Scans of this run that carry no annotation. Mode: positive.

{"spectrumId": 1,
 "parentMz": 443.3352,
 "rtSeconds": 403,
 "msms": [[90.975,8],[117.962,10],[124.999,8],[160.079,9],[184.888,10],[251.241,8],[277.152,9],[322.794,11],[359.114,8],[443.336,100]]}

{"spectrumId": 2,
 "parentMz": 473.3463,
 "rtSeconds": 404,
 "msms": [[119.091,6],[157.064,6],[197.082,6],[199.014,6],[211.000,6],[213.053,15],[289.092,10],[353.215,8],[364.225,7],[473.347,100]]}

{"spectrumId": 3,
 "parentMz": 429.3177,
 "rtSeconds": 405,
 "msms": [[90.973,5],[134.993,6],[151.027,6],[158.962,11],[184.889,12],[268.823,8],[306.323,6],[371.182,6],[376.292,8],[429.320,100]]}

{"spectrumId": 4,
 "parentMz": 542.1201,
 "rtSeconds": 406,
 "msms": [[101.043,6],[111.078,5],[125.001,5],[149.048,10],[170.046,6],[283.050,5],[346.182,6],[438.135,6],[478.323,7],[542.123,100]]}

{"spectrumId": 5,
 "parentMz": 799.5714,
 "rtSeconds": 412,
 "msms": [[125.003,9],[145.099,8],[184.074,98],[245.154,8],[319.246,8],[337.252,6],[355.262,100],[356.265,28],[357.271,13],[373.275,14]]}

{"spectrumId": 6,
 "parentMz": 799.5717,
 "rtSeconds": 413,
 "msms": [[184.074,56],[185.074,7],[245.153,3],[335.240,3],[337.247,6],[355.262,100],[356.268,27],[373.278,12],[727.537,9],[745.543,3]]}

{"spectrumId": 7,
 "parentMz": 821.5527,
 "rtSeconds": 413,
 "msms": [[125.004,3],[184.075,100],[185.077,16],[186.079,15],[302.058,4],[356.279,4],[422.008,5],[431.279,4],[817.682,4],[821.552,87]]}

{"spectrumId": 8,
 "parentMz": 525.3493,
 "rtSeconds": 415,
 "msms": [[132.984,12],[145.104,11],[184.070,15],[252.890,19],[283.109,11],[283.268,34],[320.865,12],[322.145,10],[522.593,21],[525.353,100]]}

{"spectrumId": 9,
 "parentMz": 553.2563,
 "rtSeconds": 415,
 "msms": [[80.946,3],[91.054,3],[184.882,3],[219.173,3],[353.265,5],[354.270,4],[419.184,4],[550.633,11],[551.631,7],[553.256,100]]}

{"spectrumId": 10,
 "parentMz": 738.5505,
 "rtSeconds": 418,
 "msms": [[86.096,3],[184.074,87],[184.888,3],[185.074,9],[186.080,4],[673.504,3],[674.513,4],[735.504,3],[736.505,4],[738.548,100]]}

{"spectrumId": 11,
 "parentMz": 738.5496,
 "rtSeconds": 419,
 "msms": [[86.096,4],[125.000,4],[183.856,3],[184.074,93],[185.076,14],[673.482,5],[691.514,4],[735.505,3],[735.560,7],[738.551,100]]}

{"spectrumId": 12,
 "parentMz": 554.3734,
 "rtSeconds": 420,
 "msms": [[101.070,6],[216.921,6],[262.872,6],[264.265,8],[311.293,29],[312.306,7],[386.755,6],[482.198,6],[551.636,8],[554.371,100]]}

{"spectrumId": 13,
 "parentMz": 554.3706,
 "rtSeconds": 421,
 "msms": [[128.957,5],[184.891,5],[216.927,12],[226.952,12],[283.261,7],[311.293,19],[332.223,5],[551.628,8],[552.402,6],[554.374,100]]}

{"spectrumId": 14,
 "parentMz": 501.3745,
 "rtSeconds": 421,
 "msms": [[90.976,18],[184.886,11],[185.887,5],[226.950,12],[240.232,13],[252.893,4],[377.968,5],[447.393,5],[499.387,4],[501.373,100]]}

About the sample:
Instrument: maXis
Study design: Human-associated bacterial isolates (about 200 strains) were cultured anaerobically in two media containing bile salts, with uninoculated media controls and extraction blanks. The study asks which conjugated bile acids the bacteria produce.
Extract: methanol
Run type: medium control
Time: 72 h anaerobic incubation
Method: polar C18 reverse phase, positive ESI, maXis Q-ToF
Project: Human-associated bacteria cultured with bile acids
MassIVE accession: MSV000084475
